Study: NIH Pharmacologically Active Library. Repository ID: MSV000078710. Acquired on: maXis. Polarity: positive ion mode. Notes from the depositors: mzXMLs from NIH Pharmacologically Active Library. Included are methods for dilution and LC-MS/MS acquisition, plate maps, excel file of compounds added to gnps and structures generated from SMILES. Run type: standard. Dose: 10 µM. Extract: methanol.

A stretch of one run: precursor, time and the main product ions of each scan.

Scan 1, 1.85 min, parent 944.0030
#M/Z,Height
943.990,1.000
411.032,0.391
866.016,0.370
739.782,0.362
222.951,0.348
498.996,0.333
764.690,0.312
177.013,0.268
872.059,0.268
319.229,0.254
480.472,0.232
573.437,0.232
607.741,0.203
922.007,0.181
438.711,0.174
538.799,0.174
784.787,0.174
787.681,0.065

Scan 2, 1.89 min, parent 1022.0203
#M/Z,Height
943.990,1.000
101.001,0.516
440.719,0.421
573.738,0.421
798.643,0.421
553.825,0.389
678.824,0.358
747.610,0.358
792.809,0.358
921.983,0.358
724.709,0.326
551.943,0.305
738.950,0.284
945.042,0.284
944.944,0.232
1022.025,0.211
805.090,0.189
945.232,0.189

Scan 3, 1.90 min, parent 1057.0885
#M/Z,Height
943.998,1.000
834.637,0.183
948.778,0.167
774.468,0.163
700.688,0.155
909.114,0.155
938.921,0.143
663.162,0.135
943.550,0.135
136.074,0.131
945.031,0.131
690.029,0.127
756.079,0.127
920.449,0.127
944.955,0.124
203.042,0.120
832.528,0.120
717.227,0.116
858.232,0.112
1028.545,0.112
901.150,0.108
793.387,0.104

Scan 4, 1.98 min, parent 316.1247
#M/Z,Height
260.061,1.000
149.069,0.612
198.982,0.491
165.057,0.396
238.122,0.396
129.104,0.362
195.104,0.319
218.040,0.302
190.045,0.293
191.912,0.284
261.057,0.259
262.049,0.259
102.139,0.233

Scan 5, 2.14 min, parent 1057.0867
#M/Z,Height
944.000,1.000
136.074,0.404
1039.944,0.344
137.075,0.258
532.006,0.232
854.307,0.217
132.989,0.197
135.007,0.197
172.867,0.192
946.045,0.162
944.943,0.157
789.646,0.151
925.685,0.151
268.904,0.146
907.560,0.146
944.136,0.136
1037.859,0.136
946.976,0.131
228.802,0.106
945.001,0.106
945.996,0.106
1013.897,0.106

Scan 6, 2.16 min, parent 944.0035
#M/Z,Height
498.490,1.000
171.063,0.684
709.397,0.667
713.448,0.667
530.837,0.649
595.814,0.596
673.648,0.596
689.088,0.596
678.000,0.491
686.020,0.456
848.708,0.456
413.752,0.439
161.011,0.369
618.737,0.369
548.335,0.334
824.736,0.334
708.348,0.316
714.873,0.298
914.716,0.263
708.608,0.123

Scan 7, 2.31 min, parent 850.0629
#M/Z,Height
807.994,1.000
135.010,0.263
534.328,0.227
530.777,0.217
808.055,0.212
404.821,0.207
437.807,0.207
463.690,0.207
461.002,0.202
704.983,0.192
398.869,0.187
523.958,0.182
583.981,0.162
809.001,0.162
319.938,0.151
618.831,0.141
678.809,0.121
579.176,0.076
673.948,0.076
675.969,0.061
655.965,0.056

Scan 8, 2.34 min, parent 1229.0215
#M/Z,Height
1229.009,1.000
741.669,0.505
404.906,0.483
185.041,0.417
1097.100,0.385
660.822,0.352
760.969,0.341
1098.089,0.330
1029.554,0.319
1097.025,0.319
799.037,0.308
895.871,0.308
539.017,0.275
672.776,0.275
740.688,0.275
920.492,0.275
964.939,0.275
1105.819,0.275
311.254,0.253
1035.034,0.242
1097.971,0.231
342.913,0.220

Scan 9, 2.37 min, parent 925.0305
#M/Z,Height
922.012,1.000
923.008,0.296
677.976,0.129
789.990,0.084
565.960,0.068
807.990,0.051
247.936,0.041
790.994,0.040
566.986,0.034
321.926,0.034
434.945,0.034

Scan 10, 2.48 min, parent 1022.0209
#M/Z,Height
943.997,1.000
661.728,0.348
101.950,0.303
339.945,0.268
855.949,0.250
627.715,0.241
1003.966,0.232
565.975,0.205
836.755,0.196
922.026,0.196
944.987,0.196
944.094,0.152
663.726,0.071
663.788,0.071

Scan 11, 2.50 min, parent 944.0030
#M/Z,Height
507.820,1.000
261.083,0.854
301.124,0.854
261.012,0.792
868.971,0.708
756.009,0.688
519.893,0.667
939.318,0.667
756.370,0.625
702.993,0.583
263.998,0.562
716.689,0.562
684.676,0.500
783.813,0.500
480.974,0.438
714.852,0.396
933.344,0.312
271.039,0.208
910.348,0.104

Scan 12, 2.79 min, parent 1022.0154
#M/Z,Height
944.009,1.000
180.106,0.378
692.085,0.339
499.534,0.331
525.718,0.283
944.971,0.268
387.836,0.260
938.671,0.252
898.959,0.244
614.758,0.236
875.071,0.228
617.782,0.220
817.966,0.220
948.275,0.220
646.721,0.213
792.675,0.213
475.529,0.165
878.071,0.165
510.753,0.150
858.057,0.142
944.179,0.134
815.651,0.126

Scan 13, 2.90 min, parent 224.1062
#M/Z,Height
161.071,1.000
134.045,0.952
189.063,0.711
161.050,0.654
174.996,0.615
187.057,0.567
123.055,0.548
162.076,0.500
146.059,0.490
162.033,0.481
205.997,0.481
112.986,0.461
179.092,0.442
155.958,0.433
122.027,0.423
148.040,0.423
124.919,0.404
161.042,0.404
119.070,0.394
178.076,0.394
123.002,0.375
133.042,0.375

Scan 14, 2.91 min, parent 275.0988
#M/Z,Height
201.046,1.000
202.054,0.603
203.942,0.458
142.899,0.420
146.061,0.389
117.061,0.366
183.919,0.366
46.930,0.351
171.030,0.313
189.066,0.313
143.070,0.282
151.053,0.282
180.988,0.282
173.063,0.260
202.017,0.260
199.190,0.244
163.061,0.229
160.202,0.221
243.083,0.183
44.914,0.145
151.183,0.145
55.901,0.061

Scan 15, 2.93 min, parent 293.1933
#M/Z,Height
202.105,1.000
145.050,0.841
99.046,0.513
160.144,0.504
102.993,0.496
284.187,0.469
123.120,0.434
180.146,0.407
270.126,0.407
169.093,0.398
104.052,0.363
102.094,0.354
201.116,0.345
236.896,0.345
236.075,0.336
251.136,0.292
118.922,0.283
228.125,0.212
57.052,0.106

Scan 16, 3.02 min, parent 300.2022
#M/Z,Height
145.050,1.000
202.109,0.494
123.117,0.429
143.093,0.421
227.137,0.361
99.049,0.331
144.098,0.296
159.062,0.292
115.058,0.266
162.077,0.245
59.925,0.215
170.081,0.215
116.111,0.206
170.107,0.206
217.121,0.206
141.814,0.202
115.038,0.189
131.075,0.189
146.054,0.189
165.073,0.189
184.181,0.189
123.082,0.185

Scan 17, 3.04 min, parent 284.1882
#M/Z,Height
202.108,1.000
145.050,0.895
203.108,0.308
102.091,0.254
123.111,0.251
112.030,0.179
284.190,0.157
140.140,0.154
101.021,0.145
124.125,0.145
147.054,0.140
171.092,0.140
137.143,0.131
228.122,0.131
228.155,0.131
91.058,0.128
143.092,0.128
95.092,0.125
227.146,0.125
121.102,0.120
157.965,0.117
230.120,0.114

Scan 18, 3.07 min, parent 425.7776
#M/Z,Height
202.104,1.000
123.119,0.858
203.107,0.385
285.190,0.358
324.221,0.335
367.264,0.252
99.047,0.248
184.133,0.248
245.176,0.248
51.917,0.229
145.050,0.225
194.999,0.225
266.757,0.220
143.094,0.216
156.102,0.216
229.126,0.216
331.391,0.216
132.100,0.211
228.137,0.211
254.100,0.206
212.158,0.188
378.812,0.183

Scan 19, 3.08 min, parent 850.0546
#M/Z,Height
807.994,1.000
202.108,0.367
417.014,0.210
676.012,0.197
460.994,0.188
532.985,0.188
381.128,0.183
485.261,0.179
769.435,0.175
284.170,0.166
483.737,0.166
486.283,0.162
563.941,0.157
311.209,0.148
391.943,0.148
265.945,0.144
768.454,0.140
204.105,0.135
655.981,0.135
738.096,0.127
759.076,0.127
546.240,0.122

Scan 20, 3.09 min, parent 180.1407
#M/Z,Height
103.051,1.000
151.063,0.851
127.053,0.759
153.054,0.629

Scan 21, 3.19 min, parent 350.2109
#M/Z,Height
143.094,1.000
216.124,0.847
124.118,0.726
202.107,0.701
145.054,0.605
159.069,0.420
149.052,0.357
245.152,0.325
161.067,0.318
99.043,0.299
59.888,0.280
204.110,0.280
123.126,0.255
102.094,0.248
257.899,0.242
231.102,0.229
150.855,0.223
318.842,0.217
203.122,0.210
91.058,0.204
123.120,0.204
135.948,0.204

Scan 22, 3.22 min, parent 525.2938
#M/Z,Height
170.850,1.000
352.813,0.943
123.117,0.887
485.278,0.887
490.788,0.887
364.820,0.849
351.047,0.830
487.302,0.830
338.322,0.773
402.866,0.717
222.942,0.698
310.935,0.698
120.084,0.679
392.763,0.679
166.025,0.623
354.115,0.623
446.865,0.547
248.864,0.509
477.275,0.509
417.188,0.415
368.299,0.396
356.877,0.377

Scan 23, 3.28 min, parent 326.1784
#M/Z,Height
203.093,1.000
162.055,0.803
121.065,0.506
247.076,0.494
178.077,0.408
294.153,0.391
117.070,0.378
153.066,0.348
252.102,0.335
148.035,0.296
223.076,0.292
135.003,0.288
98.096,0.279
234.073,0.262
184.172,0.253
242.096,0.249
262.102,0.240
166.069,0.227
210.064,0.223
225.087,0.223
280.134,0.223
278.179,0.219

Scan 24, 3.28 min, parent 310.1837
#M/Z,Height
268.134,1.000
269.143,0.911
178.081,0.811
166.078,0.683
149.066,0.533
176.073,0.528
177.072,0.494
195.076,0.483
132.082,0.450
211.080,0.400
224.084,0.395
206.071,0.372
294.983,0.355
118.067,0.339
44.901,0.333
101.953,0.328
105.066,0.317
91.099,0.311
207.075,0.311
266.120,0.306
184.105,0.300
213.081,0.294

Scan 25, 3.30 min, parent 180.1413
#M/Z,Height
105.069,1.000
103.055,0.557
121.065,0.506
122.068,0.192
135.082,0.150
106.072,0.116
67.968,0.108
142.987,0.108
62.972,0.099
96.088,0.093
100.929,0.093
102.048,0.093
95.094,0.092
128.064,0.090
65.021,0.088
78.096,0.086
107.050,0.086
53.963,0.085
78.878,0.083
121.974,0.083
145.103,0.078
119.090,0.076

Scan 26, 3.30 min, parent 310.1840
#M/Z,Height
176.072,1.000
268.132,0.781
178.086,0.426
195.080,0.426
166.080,0.398
123.121,0.367
207.081,0.344
164.072,0.328
211.077,0.324
120.061,0.312
145.048,0.285
104.054,0.273
202.114,0.270
131.093,0.262
269.139,0.254
117.055,0.234
53.913,0.223
224.080,0.219
196.086,0.215
238.087,0.215
230.150,0.211
115.054,0.203

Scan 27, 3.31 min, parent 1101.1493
#M/Z,Height
180.139,1.000
922.024,0.160
135.081,0.155
181.146,0.149
305.077,0.146
48.945,0.126
907.818,0.123
185.116,0.120
562.047,0.117
677.948,0.117
875.336,0.117
574.892,0.115
1065.724,0.115
182.093,0.106
181.085,0.103
658.736,0.095
946.603,0.095
180.188,0.086
703.774,0.086
774.186,0.086
894.823,0.086
765.004,0.083

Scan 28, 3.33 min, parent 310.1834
#M/Z,Height
268.134,1.000
176.068,0.457
195.080,0.406
194.071,0.401
165.083,0.383
211.074,0.333
166.077,0.311
207.079,0.261
269.132,0.243
224.086,0.240
177.074,0.237
165.068,0.219
254.114,0.198
212.080,0.187
310.182,0.182
167.087,0.174
178.090,0.172
202.107,0.161
79.096,0.158
252.102,0.156
137.060,0.153
132.080,0.150

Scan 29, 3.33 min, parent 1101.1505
#M/Z,Height
180.138,1.000
163.115,0.152
181.145,0.152
922.013,0.137
100.111,0.093
176.997,0.085
107.087,0.083
101.127,0.073
239.097,0.069
890.820,0.069
278.747,0.065
922.104,0.065
182.139,0.062
870.673,0.055
109.944,0.054
186.117,0.054
469.326,0.052
647.014,0.052
706.691,0.052
727.836,0.052
181.165,0.051
273.048,0.049

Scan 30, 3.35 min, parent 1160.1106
#M/Z,Height
239.088,1.000
373.235,0.201
134.866,0.156
240.084,0.156
1064.626,0.156
242.059,0.149
244.053,0.149
562.675,0.149
569.109,0.149
883.026,0.149
866.725,0.145
103.937,0.141
133.982,0.141
322.202,0.134
448.967,0.134
668.138,0.134
210.934,0.130
491.030,0.130
45.009,0.119
241.101,0.119
732.698,0.119
837.630,0.119

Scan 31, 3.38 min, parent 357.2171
#M/Z,Height
202.107,1.000
216.121,0.739
159.065,0.603
145.047,0.571
123.115,0.404
101.117,0.323
104.941,0.323
151.048,0.317
102.091,0.311
233.249,0.304
143.095,0.298
228.131,0.298
160.071,0.280
308.878,0.261
156.959,0.255
245.055,0.255
228.167,0.248
138.124,0.242
156.107,0.242
229.052,0.242
277.181,0.242
334.008,0.242

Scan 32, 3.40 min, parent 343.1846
#M/Z,Height
222.083,1.000
237.108,0.861
325.167,0.728
209.073,0.668
109.044,0.569
202.081,0.490
343.182,0.485
298.126,0.391
280.123,0.342
217.093,0.317
110.046,0.307
196.071,0.307
174.893,0.267
214.076,0.267
105.062,0.257
129.888,0.257
117.072,0.252
189.069,0.252
210.073,0.252
83.076,0.243
197.075,0.238
106.064,0.233

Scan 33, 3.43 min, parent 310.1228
#M/Z,Height
211.073,1.000
153.058,0.383
204.104,0.363
202.085,0.314
194.079,0.306
193.057,0.278
178.079,0.274
72.998,0.262
166.076,0.254
163.058,0.246
165.120,0.246
224.067,0.238
115.060,0.234
114.960,0.226
104.060,0.222
167.089,0.222
196.077,0.222
277.914,0.222
92.054,0.218
187.047,0.218
246.306,0.218
135.047,0.214

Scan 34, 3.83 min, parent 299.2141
#M/Z,Height
185.118,1.000
212.146,0.542
299.212,0.398
198.120,0.381
184.112,0.365
197.125,0.365
241.182,0.309
91.886,0.265
154.933,0.260
198.962,0.249
132.139,0.243
160.169,0.243
169.093,0.243
183.102,0.243
205.090,0.243
172.112,0.232
186.128,0.227
139.136,0.221
151.012,0.215
115.968,0.210
210.117,0.204
197.080,0.199

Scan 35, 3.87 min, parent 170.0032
#M/Z,Height
114.011,1.000
170.000,0.608
142.006,0.479
98.998,0.459
115.014,0.397
116.009,0.294
90.946,0.268
143.001,0.253
133.980,0.232
115.875,0.227
100.006,0.222
135.042,0.217
130.008,0.211
87.018,0.196
117.067,0.191
125.986,0.191
113.955,0.139
127.005,0.129
113.860,0.082

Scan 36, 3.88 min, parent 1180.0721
#M/Z,Height
259.058,1.000
943.996,0.726
808.850,0.303
943.946,0.286
754.859,0.280
818.717,0.268
118.974,0.256
982.995,0.256
944.081,0.244
260.062,0.232
257.094,0.226
436.068,0.220
308.252,0.214
476.871,0.214
636.015,0.202
587.839,0.196
262.890,0.190
535.801,0.179
712.714,0.179
150.147,0.173
599.400,0.167
689.073,0.161

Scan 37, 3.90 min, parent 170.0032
#M/Z,Height
114.010,1.000
116.007,0.496
170.003,0.489
99.000,0.468
125.007,0.425
126.009,0.360
95.977,0.353
97.984,0.338
109.079,0.324
147.056,0.317
142.003,0.309
112.988,0.295
100.997,0.288
103.961,0.281
126.999,0.259
96.984,0.166
144.002,0.166
133.067,0.144
101.013,0.050

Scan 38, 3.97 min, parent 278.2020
#M/Z,Height
111.068,1.000
278.202,0.229
152.110,0.216
263.175,0.195
209.125,0.193
246.003,0.177
77.058,0.172
137.087,0.172
134.947,0.167
262.185,0.154
157.865,0.152
121.057,0.139
152.026,0.136
153.113,0.131
169.034,0.131
235.143,0.129
137.125,0.123
270.173,0.123
122.055,0.121
88.969,0.118
147.153,0.116
96.080,0.113

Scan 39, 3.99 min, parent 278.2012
#M/Z,Height
111.069,1.000
152.109,0.221
137.084,0.197
103.055,0.190
263.170,0.173
108.082,0.160
182.157,0.132
262.164,0.127
235.145,0.105
264.172,0.099
149.122,0.097
140.103,0.092
209.128,0.092
154.123,0.085
276.179,0.082
112.113,0.079
111.043,0.078
220.125,0.075
106.066,0.071
195.004,0.070
162.104,0.068
146.926,0.067

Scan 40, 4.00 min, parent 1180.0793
#M/Z,Height
259.057,1.000
943.987,0.408
784.683,0.188
345.243,0.170
483.177,0.166
840.069,0.166
155.139,0.162
675.706,0.159
651.782,0.155
831.415,0.144
478.964,0.141
259.141,0.137
260.065,0.137
662.706,0.130
945.055,0.126
904.027,0.123
339.139,0.116
67.073,0.112
922.957,0.108
980.781,0.105
794.234,0.097
944.990,0.097

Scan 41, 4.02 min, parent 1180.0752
#M/Z,Height
259.054,1.000
407.300,0.529
578.276,0.471
653.038,0.454
135.003,0.420
748.628,0.412
943.969,0.403
709.303,0.386
258.136,0.378
595.819,0.361
803.917,0.344
175.035,0.328
944.076,0.328
497.548,0.319
961.462,0.319
262.142,0.311
677.969,0.294
504.127,0.277
132.991,0.269
775.882,0.260
944.962,0.260
760.668,0.252

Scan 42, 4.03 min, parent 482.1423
#M/Z,Height
133.031,1.000
106.064,0.505
240.904,0.292
64.936,0.266
146.064,0.266
207.058,0.234
375.812,0.234
197.136,0.229
292.075,0.213
255.091,0.197
343.241,0.160
189.036,0.154
473.176,0.101

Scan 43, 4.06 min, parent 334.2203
#M/Z,Height
193.102,1.000
142.123,0.856
194.108,0.438
140.104,0.389
314.112,0.255
126.091,0.250
141.115,0.250
93.067,0.231
115.055,0.226
187.829,0.226
132.964,0.207
236.914,0.207
159.070,0.202
189.088,0.202
168.075,0.188
178.078,0.188
177.045,0.178
98.094,0.173
169.104,0.173
70.093,0.163
171.960,0.159
202.113,0.154

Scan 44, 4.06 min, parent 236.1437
#M/Z,Height
142.125,1.000
123.122,0.342
124.114,0.286
143.136,0.275
105.963,0.245
136.053,0.240
120.086,0.230
232.860,0.230
181.972,0.199
174.041,0.184
144.122,0.102
198.957,0.092

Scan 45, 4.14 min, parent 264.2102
#M/Z,Height
158.981,1.000
119.072,0.513
146.064,0.440
218.121,0.430
255.008,0.430
160.975,0.420
132.083,0.394
120.082,0.383
95.068,0.373
174.817,0.326
136.079,0.316
158.940,0.311
234.119,0.290
118.065,0.285
132.877,0.280
132.060,0.270
133.048,0.270
160.081,0.264
174.086,0.264
138.988,0.259
146.098,0.259
109.069,0.254

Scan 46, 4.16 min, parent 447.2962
#M/Z,Height
447.294,1.000
191.133,0.326
303.095,0.326
258.136,0.279
240.175,0.273
276.949,0.267
102.092,0.250
186.921,0.233
255.867,0.233
154.052,0.227
253.111,0.221
342.762,0.215
335.228,0.203
435.225,0.198
331.206,0.163
290.875,0.151
313.157,0.093

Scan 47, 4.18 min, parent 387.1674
#M/Z,Height
109.045,1.000
247.078,0.668
234.071,0.622
262.103,0.517
116.049,0.386
238.068,0.332
166.064,0.319
101.115,0.273
221.060,0.269
246.071,0.256
142.065,0.219
208.044,0.214
259.939,0.214
167.037,0.206
263.112,0.206
220.063,0.202
117.052,0.198
122.031,0.193
170.062,0.189
245.101,0.185
103.058,0.181
230.099,0.181

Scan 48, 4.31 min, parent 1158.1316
#M/Z,Height
237.111,1.000
238.112,0.374
239.165,0.209
61.891,0.205
556.953,0.205
325.067,0.201
680.116,0.197
239.112,0.181
910.237,0.181
588.757,0.177
1001.647,0.173
81.869,0.161
268.976,0.161
227.834,0.141
754.887,0.141
948.416,0.141
135.005,0.133
241.055,0.133
694.187,0.133
749.619,0.133
240.092,0.129
515.220,0.129

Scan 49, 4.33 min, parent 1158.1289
#M/Z,Height
237.111,1.000
238.116,0.258
700.451,0.223
924.959,0.205
288.166,0.201
239.106,0.192
143.881,0.188
395.969,0.183
137.906,0.166
239.078,0.157
969.575,0.157
989.739,0.153
979.099,0.148
1084.879,0.148
576.898,0.144
1115.004,0.144
361.831,0.140
877.499,0.135
243.121,0.131
128.958,0.127
158.960,0.127
276.165,0.127

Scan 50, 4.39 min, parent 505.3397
#M/Z,Height
505.335,1.000
401.213,0.194
259.910,0.180
149.994,0.163
185.962,0.163
374.097,0.163
184.892,0.153
485.024,0.146
206.889,0.139
318.991,0.129
450.233,0.129
334.210,0.119
334.234,0.119
348.193,0.119
440.226,0.119
335.239,0.116
371.254,0.116
384.969,0.116
406.770,0.109
368.891,0.105
123.077,0.102
278.784,0.095

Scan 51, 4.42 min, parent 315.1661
#M/Z,Height
242.073,1.000
227.050,0.824
229.048,0.565
220.113,0.427
244.063,0.386
193.079,0.290
207.102,0.279
270.108,0.269
236.136,0.262
235.134,0.248
228.060,0.228
146.119,0.210
203.201,0.197
195.869,0.186
119.061,0.183
145.091,0.176
126.020,0.172
231.093,0.166
206.106,0.162
183.789,0.159
225.174,0.159
192.081,0.155

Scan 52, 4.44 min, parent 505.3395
#M/Z,Height
505.332,1.000
177.074,0.054
423.377,0.050
310.917,0.045
301.016,0.044
313.008,0.043
429.316,0.043
472.266,0.042
334.206,0.040
224.049,0.038
323.228,0.038
410.838,0.036
174.086,0.034
342.776,0.034
501.016,0.034
243.083,0.033
474.067,0.033
367.295,0.031
330.811,0.028
336.216,0.027
414.829,0.026
447.298,0.025

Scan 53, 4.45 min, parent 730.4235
#M/Z,Height
334.211,1.000
140.108,0.467
202.037,0.340
398.128,0.269
325.195,0.259
326.676,0.259
123.095,0.244
141.113,0.244
190.124,0.239
271.973,0.228
396.115,0.228
416.131,0.228
252.757,0.223
331.228,0.218
543.874,0.218
335.215,0.208
336.224,0.203
341.083,0.203
275.042,0.193
288.930,0.193
557.563,0.193
211.816,0.183

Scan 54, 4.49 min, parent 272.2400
#M/Z,Height
91.057,1.000
117.074,0.733
129.073,0.370
170.881,0.341
259.154,0.341
95.096,0.333
92.058,0.296
194.951,0.296
244.109,0.296
272.241,0.296
173.129,0.289
190.157,0.289
248.968,0.289
145.101,0.281
143.087,0.274
196.073,0.267
92.042,0.259
152.955,0.230
192.848,0.200
226.164,0.185
234.954,0.163
184.108,0.148

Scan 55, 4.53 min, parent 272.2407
#M/Z,Height
272.240,1.000
91.056,0.833
131.087,0.530
83.020,0.339
174.975,0.333
95.086,0.315
185.138,0.315
61.008,0.310
118.072,0.310
117.068,0.298
142.065,0.298
115.054,0.292
169.078,0.280
190.157,0.280
230.165,0.274
101.956,0.262
128.069,0.262
259.131,0.262
107.070,0.256
105.070,0.250
198.128,0.250
77.899,0.244

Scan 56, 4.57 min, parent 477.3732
#M/Z,Height
250.178,1.000
251.184,0.473
251.128,0.290
121.948,0.219
267.092,0.208
177.029,0.194
299.131,0.173
329.969,0.173
245.916,0.159
219.185,0.156
274.112,0.138
192.989,0.134
297.948,0.134
341.110,0.134
237.098,0.120
252.172,0.120
221.089,0.117
302.199,0.117
289.123,0.113
331.044,0.106
368.888,0.099
97.037,0.095

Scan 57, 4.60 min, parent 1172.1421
#M/Z,Height
251.127,1.000
252.129,0.435
943.999,0.367
253.150,0.202
250.177,0.183
523.284,0.172
297.220,0.169
203.105,0.157
58.912,0.154
944.974,0.146
147.047,0.142
675.701,0.135
269.142,0.131
190.858,0.120
374.147,0.112
811.207,0.112
215.000,0.109
618.718,0.105
875.596,0.105
778.501,0.101
945.092,0.101
324.185,0.094

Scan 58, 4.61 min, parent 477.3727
#M/Z,Height
250.177,1.000
251.183,0.227
171.032,0.124
193.130,0.124
323.135,0.096
251.129,0.094
249.150,0.086
214.102,0.084
319.201,0.084
50.918,0.081
261.083,0.073
380.856,0.073
153.892,0.067
252.188,0.067
403.357,0.067
475.321,0.064
341.224,0.060
399.163,0.058
311.897,0.054
230.050,0.051
285.181,0.047
296.997,0.043

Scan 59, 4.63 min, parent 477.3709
#M/Z,Height
250.177,1.000
251.178,0.154
89.956,0.120
242.076,0.120
245.997,0.112
361.180,0.105
342.969,0.099
215.047,0.095
81.055,0.093
365.372,0.091
319.240,0.089
335.225,0.089
249.160,0.087
291.161,0.084
153.076,0.080
186.163,0.080
199.156,0.080
182.136,0.076
210.809,0.076
433.226,0.076
251.114,0.074
252.169,0.072

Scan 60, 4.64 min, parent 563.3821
#M/Z,Height
563.377,1.000
318.689,0.106
250.163,0.101
202.901,0.097
268.816,0.092
508.350,0.085
430.901,0.081
201.023,0.078
288.920,0.078
335.112,0.078
175.114,0.076
406.991,0.076
339.285,0.069
417.790,0.069
438.808,0.069
517.088,0.069
246.937,0.067
297.244,0.065
538.195,0.063
148.899,0.062
243.975,0.060
274.903,0.060

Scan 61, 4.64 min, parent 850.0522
#M/Z,Height
808.000,1.000
808.975,0.434
627.968,0.378
133.985,0.357
466.046,0.350
151.071,0.336
387.946,0.329
659.191,0.315
498.957,0.294
650.523,0.273
413.267,0.266
809.029,0.266
250.173,0.259
484.941,0.252
508.821,0.252
538.716,0.252
519.925,0.245
674.197,0.245
676.141,0.238
235.226,0.231
397.447,0.231
452.741,0.231

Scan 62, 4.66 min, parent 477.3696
#M/Z,Height
250.180,1.000
251.183,0.434
323.973,0.135
108.915,0.123
113.012,0.121
132.079,0.116
249.141,0.103
416.225,0.103
44.929,0.099
344.973,0.096
334.904,0.094
251.121,0.089
312.140,0.084
313.206,0.084
429.279,0.081
464.175,0.076
475.277,0.074
141.018,0.067
219.120,0.067
424.845,0.067
335.888,0.064
465.342,0.062

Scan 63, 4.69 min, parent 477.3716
#M/Z,Height
250.177,1.000
475.303,0.173
147.044,0.164
265.137,0.142
203.105,0.139
377.248,0.130
178.153,0.127
358.842,0.127
190.929,0.124
251.182,0.121
103.961,0.118
202.147,0.115
402.274,0.115
417.233,0.115
120.086,0.112
475.190,0.112
208.918,0.109
247.128,0.106
254.138,0.106
55.030,0.103
226.897,0.100
218.910,0.097
